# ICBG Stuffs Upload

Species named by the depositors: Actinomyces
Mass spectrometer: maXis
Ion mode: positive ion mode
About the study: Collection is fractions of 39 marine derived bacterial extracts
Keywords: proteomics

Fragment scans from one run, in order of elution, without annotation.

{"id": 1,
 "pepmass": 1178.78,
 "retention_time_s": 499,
 "peaks": [[226.95, 999], [362.93, 767], [430.92, 562], [548.16, 553], [439.20, 518], [917.76, 490], [213.08, 482], [302.32, 482], [512.17, 464], [634.90, 428], [498.90, 419], [708.45, 410], [748.03, 401], [754.44, 401], [566.89, 392], [745.75, 392], [709.07, 384], [290.90, 375], [619.41, 375], [687.60, 366], [1115.83, 366], [501.47, 357]]}

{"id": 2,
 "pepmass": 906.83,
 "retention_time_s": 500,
 "peaks": [[226.95, 999], [158.97, 298], [430.92, 239], [226.98, 211], [362.92, 181], [294.94, 141], [270.98, 134], [728.20, 131], [153.28, 122], [478.32, 117], [498.91, 115], [321.20, 110], [701.75, 110], [437.23, 108], [475.30, 108], [900.01, 108], [450.81, 106], [461.79, 106], [732.15, 106], [132.44, 101], [203.11, 98], [906.53, 98]]}

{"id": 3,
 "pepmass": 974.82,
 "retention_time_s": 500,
 "peaks": [[226.95, 999], [362.93, 465], [430.91, 439], [249.93, 267], [442.96, 258], [227.95, 245], [791.54, 241], [786.78, 228], [227.01, 224], [603.56, 224], [734.53, 220], [329.26, 207], [366.91, 207], [112.78, 202], [249.11, 198], [246.08, 194], [301.21, 194], [457.39, 194], [116.25, 190], [213.94, 190], [351.13, 190], [682.90, 190]]}

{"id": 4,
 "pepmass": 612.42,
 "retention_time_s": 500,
 "peaks": [[612.42, 999], [610.34, 304], [609.31, 297], [573.31, 226], [255.23, 215], [503.36, 186], [302.23, 175], [135.00, 172], [366.33, 172], [579.39, 172], [555.41, 165], [397.22, 161], [527.40, 161], [610.41, 161], [303.11, 158], [344.88, 158], [497.30, 158], [609.36, 158], [610.73, 154], [301.21, 147], [556.26, 147], [609.75, 147]]}

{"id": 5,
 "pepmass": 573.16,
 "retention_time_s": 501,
 "peaks": [[302.21, 999], [573.45, 944], [571.50, 641], [158.96, 541], [516.84, 513], [571.06, 513], [433.79, 495], [571.46, 467], [157.10, 458], [189.50, 440], [371.19, 440], [461.37, 440], [193.08, 431], [276.13, 431], [432.32, 431], [205.08, 412], [259.14, 412], [570.30, 412], [570.38, 412], [573.36, 412], [424.27, 403], [375.25, 394]]}

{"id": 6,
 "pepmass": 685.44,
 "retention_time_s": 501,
 "peaks": [[685.44, 999], [685.53, 119], [683.53, 100], [685.66, 99], [685.57, 83], [683.48, 81], [683.59, 81], [685.61, 78], [277.14, 66], [682.19, 65], [319.84, 63], [339.22, 60], [473.35, 59], [265.15, 58], [573.45, 58], [650.94, 58], [191.07, 56], [448.29, 56], [305.14, 53], [330.16, 53], [292.15, 52], [530.45, 52]]}

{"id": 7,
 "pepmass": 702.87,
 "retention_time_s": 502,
 "peaks": [[226.95, 999], [158.96, 592], [700.72, 552], [699.61, 460], [415.36, 408], [50.49, 401], [212.13, 368], [678.88, 342], [355.23, 322], [700.59, 322], [53.95, 315], [370.22, 315], [116.50, 309], [287.00, 309], [376.17, 309], [228.08, 302], [281.09, 302], [160.97, 296], [197.08, 296], [407.22, 296], [439.17, 296], [550.34, 296]]}

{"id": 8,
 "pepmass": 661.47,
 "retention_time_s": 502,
 "peaks": [[661.46, 999], [179.07, 796], [226.08, 468], [327.09, 445], [658.49, 445], [227.08, 414], [471.21, 406], [487.37, 406], [582.95, 406], [658.10, 406], [399.23, 398], [323.14, 390], [295.15, 382], [205.16, 375], [223.14, 375], [337.00, 375], [263.11, 367], [375.19, 367], [467.41, 367], [184.90, 359], [189.06, 351], [301.22, 351]]}

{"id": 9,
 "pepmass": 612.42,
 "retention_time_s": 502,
 "peaks": [[612.41, 999], [609.40, 398], [571.06, 309], [609.34, 309], [373.32, 303], [373.74, 297], [427.21, 275], [263.20, 264], [165.05, 258], [305.00, 258], [524.34, 252], [540.97, 252], [515.44, 247], [571.41, 247], [179.07, 241], [277.14, 241], [381.18, 241], [112.05, 236], [543.48, 236], [609.06, 236], [609.74, 236], [532.58, 230]]}

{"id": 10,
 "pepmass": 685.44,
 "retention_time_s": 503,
 "peaks": [[685.44, 999], [558.49, 126], [683.57, 126], [664.79, 120], [685.19, 103], [659.75, 101], [511.18, 91], [355.24, 86], [526.83, 86], [604.09, 86], [682.82, 86], [685.56, 85], [451.30, 83], [215.17, 81], [289.25, 81], [458.43, 81], [681.69, 81], [683.61, 81], [327.26, 80], [643.42, 78], [683.52, 76], [435.29, 75]]}

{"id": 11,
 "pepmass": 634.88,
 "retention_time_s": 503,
 "peaks": [[226.95, 999], [158.96, 426], [610.73, 191], [144.35, 178], [435.28, 178], [614.09, 171], [389.31, 164], [503.26, 164], [633.36, 164], [567.37, 161], [632.39, 161], [574.84, 154], [132.01, 151], [632.91, 151], [433.33, 148], [563.37, 144], [631.41, 144], [631.56, 144], [205.41, 141], [554.57, 137], [369.20, 134], [415.92, 134]]}

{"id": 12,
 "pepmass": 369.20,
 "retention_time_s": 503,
 "peaks": [[129.00, 999], [184.90, 999], [185.89, 886], [299.02, 886], [301.22, 818], [324.32, 749], [268.32, 704], [369.44, 681], [224.14, 636], [209.04, 500], [354.28, 477], [369.03, 250], [330.38, 114]]}

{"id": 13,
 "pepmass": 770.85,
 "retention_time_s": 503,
 "peaks": [[226.96, 999], [158.97, 462], [362.93, 171], [770.61, 139], [767.48, 119], [349.43, 117], [134.45, 115], [717.76, 115], [750.88, 113], [370.21, 108], [173.99, 102], [625.48, 102], [207.10, 100], [637.57, 100], [768.49, 95], [251.13, 93], [294.93, 93], [430.90, 93], [613.47, 93], [207.08, 91], [449.26, 91], [647.45, 91]]}

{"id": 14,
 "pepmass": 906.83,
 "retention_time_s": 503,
 "peaks": [[226.95, 999], [158.96, 332], [362.93, 293], [430.91, 191], [135.06, 170], [212.44, 146], [191.17, 133], [216.92, 125], [443.82, 123], [654.47, 123], [905.05, 120], [906.61, 120], [228.95, 118], [294.93, 115], [481.21, 115], [521.33, 115], [701.31, 115], [232.89, 112], [465.23, 110], [837.71, 110], [429.15, 107], [506.83, 107]]}

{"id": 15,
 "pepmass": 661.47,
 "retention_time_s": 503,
 "peaks": [[226.95, 999], [659.48, 664], [661.47, 431], [658.39, 404], [243.12, 390], [658.10, 363], [158.97, 349], [327.09, 349], [235.12, 342], [658.43, 342], [658.69, 342], [333.28, 335], [658.59, 329], [189.06, 322], [519.30, 322], [630.37, 322], [525.41, 315], [161.02, 308], [203.19, 308], [659.31, 308], [385.21, 301], [402.59, 301]]}

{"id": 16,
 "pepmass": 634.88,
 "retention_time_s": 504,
 "peaks": [[158.96, 999], [226.95, 910], [90.98, 271], [480.83, 220], [159.97, 214], [510.32, 185], [600.38, 185], [362.94, 175], [311.13, 172], [629.41, 166], [502.09, 163], [294.93, 160], [319.20, 160], [71.44, 156], [631.38, 156], [353.18, 153], [216.92, 150], [48.00, 147], [139.07, 147], [179.18, 147], [634.93, 147], [304.86, 144]]}

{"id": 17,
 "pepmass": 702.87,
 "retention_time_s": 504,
 "peaks": [[226.95, 999], [158.96, 381], [362.93, 147], [700.64, 135], [143.78, 124], [253.14, 122], [699.00, 122], [437.18, 115], [686.21, 115], [700.44, 115], [205.13, 113], [228.96, 110], [315.22, 110], [68.80, 106], [162.94, 106], [375.32, 106], [637.54, 106], [125.28, 104], [235.14, 104], [90.98, 101], [700.00, 101], [127.08, 99]]}

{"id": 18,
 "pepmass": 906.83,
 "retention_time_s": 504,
 "peaks": [[226.95, 999], [430.91, 418], [362.93, 329], [158.97, 271], [389.19, 195], [294.94, 181], [116.16, 147], [102.98, 145], [371.16, 145], [302.22, 142], [490.12, 139], [574.82, 139], [198.72, 137], [307.15, 137], [470.37, 137], [396.24, 134], [106.40, 131], [643.60, 129], [202.30, 126], [242.94, 126], [544.80, 126], [413.84, 121]]}

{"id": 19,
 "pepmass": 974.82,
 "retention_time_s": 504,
 "peaks": [[226.95, 999], [430.91, 462], [158.96, 414], [362.92, 392], [294.94, 311], [401.15, 226], [498.90, 218], [406.24, 204], [249.13, 200], [540.77, 189], [292.95, 181], [455.84, 181], [620.72, 174], [673.80, 170], [227.96, 166], [735.04, 166], [770.83, 166], [975.09, 166], [403.30, 163], [945.68, 163], [485.15, 159], [565.40, 159]]}

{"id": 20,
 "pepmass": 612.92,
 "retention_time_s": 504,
 "peaks": [[612.92, 999], [610.05, 283], [162.94, 265], [430.25, 265], [586.73, 246], [203.98, 242], [530.42, 242], [611.39, 237], [330.21, 228], [207.95, 214], [389.26, 214], [513.34, 214], [572.04, 214], [366.81, 210], [442.32, 205], [231.05, 201], [371.14, 196], [478.56, 192], [612.85, 192], [121.10, 187], [369.18, 187], [158.96, 178]]}

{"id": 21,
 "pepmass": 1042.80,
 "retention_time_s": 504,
 "peaks": [[226.95, 999], [430.92, 504], [294.93, 376], [362.93, 321], [92.96, 311], [362.98, 311], [158.97, 297], [149.39, 292], [566.89, 282], [135.01, 262], [381.20, 252], [243.94, 247], [455.27, 247], [301.21, 232], [334.85, 232], [498.89, 232], [634.88, 232], [194.09, 228], [771.74, 228], [248.95, 223], [594.82, 223], [907.69, 218]]}

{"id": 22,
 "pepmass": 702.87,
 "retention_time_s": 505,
 "peaks": [[226.95, 999], [158.96, 528], [702.49, 224], [90.97, 159], [698.98, 139], [140.96, 133], [114.53, 127], [374.73, 123], [155.07, 119], [172.40, 119], [272.16, 117], [151.03, 115], [130.91, 111], [116.76, 107], [127.04, 107], [210.12, 107], [479.25, 107], [362.87, 103], [199.10, 101], [520.42, 101], [148.06, 97], [227.01, 97]]}

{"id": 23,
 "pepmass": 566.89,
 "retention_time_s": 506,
 "peaks": [[226.95, 999], [158.97, 508], [545.36, 289], [227.95, 272], [542.89, 268], [320.14, 260], [144.08, 244], [90.98, 219], [159.96, 202], [565.33, 198], [244.89, 182], [369.87, 182], [499.41, 165], [97.06, 161], [252.50, 161], [162.94, 157], [366.91, 153], [353.16, 149], [230.92, 145], [77.37, 136], [323.14, 132], [184.89, 128]]}

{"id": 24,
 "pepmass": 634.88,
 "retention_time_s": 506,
 "peaks": [[226.95, 999], [158.96, 578], [108.08, 165], [137.95, 162], [494.82, 159], [241.81, 156], [294.95, 156], [432.89, 156], [633.36, 150], [185.62, 147], [301.22, 147], [407.25, 147], [626.74, 147], [241.06, 144], [566.34, 144], [634.97, 144], [228.96, 140], [243.11, 137], [277.15, 137], [283.26, 137], [366.95, 137], [597.34, 137]]}

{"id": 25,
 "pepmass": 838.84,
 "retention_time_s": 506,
 "peaks": [[226.95, 999], [158.96, 559], [362.93, 238], [836.61, 190], [93.45, 180], [128.28, 165], [443.32, 162], [363.94, 153], [802.55, 153], [127.00, 150], [291.15, 150], [294.94, 150], [614.78, 147], [837.02, 147], [295.94, 144], [340.29, 144], [628.47, 144], [516.23, 141], [806.97, 141], [366.91, 138], [90.98, 135], [362.97, 135]]}

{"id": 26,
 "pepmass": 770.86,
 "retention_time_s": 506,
 "peaks": [[226.95, 999], [158.96, 459], [227.95, 273], [202.94, 184], [294.94, 181], [362.92, 167], [746.49, 153], [93.52, 150], [241.09, 150], [141.09, 142], [639.51, 139], [699.54, 139], [266.19, 136], [252.87, 134], [713.44, 134], [767.50, 134], [55.98, 128], [154.77, 128], [486.86, 128], [182.96, 125], [434.89, 125], [222.65, 122]]}

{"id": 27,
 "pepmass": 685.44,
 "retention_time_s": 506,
 "peaks": [[685.44, 999], [226.95, 128], [685.54, 120], [571.32, 118], [681.79, 112], [319.18, 110], [683.58, 104], [238.92, 98], [420.87, 98], [439.30, 98], [683.43, 98], [158.96, 94], [581.48, 94], [298.92, 92], [419.30, 90], [651.41, 90], [662.78, 90], [682.47, 90], [92.62, 87], [376.33, 87], [611.53, 85], [633.88, 85]]}

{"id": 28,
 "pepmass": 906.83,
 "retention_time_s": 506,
 "peaks": [[226.95, 999], [362.93, 289], [158.96, 261], [430.91, 250], [294.94, 189], [230.94, 151], [312.98, 148], [528.81, 133], [579.39, 130], [113.24, 128], [116.37, 123], [435.23, 123], [768.34, 120], [605.76, 118], [850.73, 118], [101.97, 115], [610.95, 112], [749.97, 112], [902.99, 112], [517.36, 107], [602.82, 107], [638.84, 107]]}

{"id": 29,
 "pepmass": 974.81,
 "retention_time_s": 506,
 "peaks": [[226.95, 999], [430.92, 568], [158.96, 528], [362.96, 453], [227.95, 330], [362.92, 321], [313.27, 299], [294.94, 269], [364.89, 255], [496.14, 251], [498.91, 251], [317.01, 224], [362.99, 220], [72.54, 216], [210.03, 216], [307.09, 216], [333.27, 216], [462.83, 202], [133.03, 198], [474.36, 198], [389.27, 194], [911.68, 189]]}

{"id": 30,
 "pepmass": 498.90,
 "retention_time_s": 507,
 "peaks": [[158.96, 999], [226.95, 430], [149.05, 317], [46.52, 306], [184.89, 295], [323.88, 295], [125.05, 279], [162.94, 274], [497.32, 269], [197.08, 258], [236.04, 258], [432.30, 258], [497.37, 242], [277.13, 236], [224.07, 231], [417.38, 231], [297.20, 215], [267.39, 204], [389.25, 193], [275.16, 183], [435.27, 183], [241.02, 172]]}
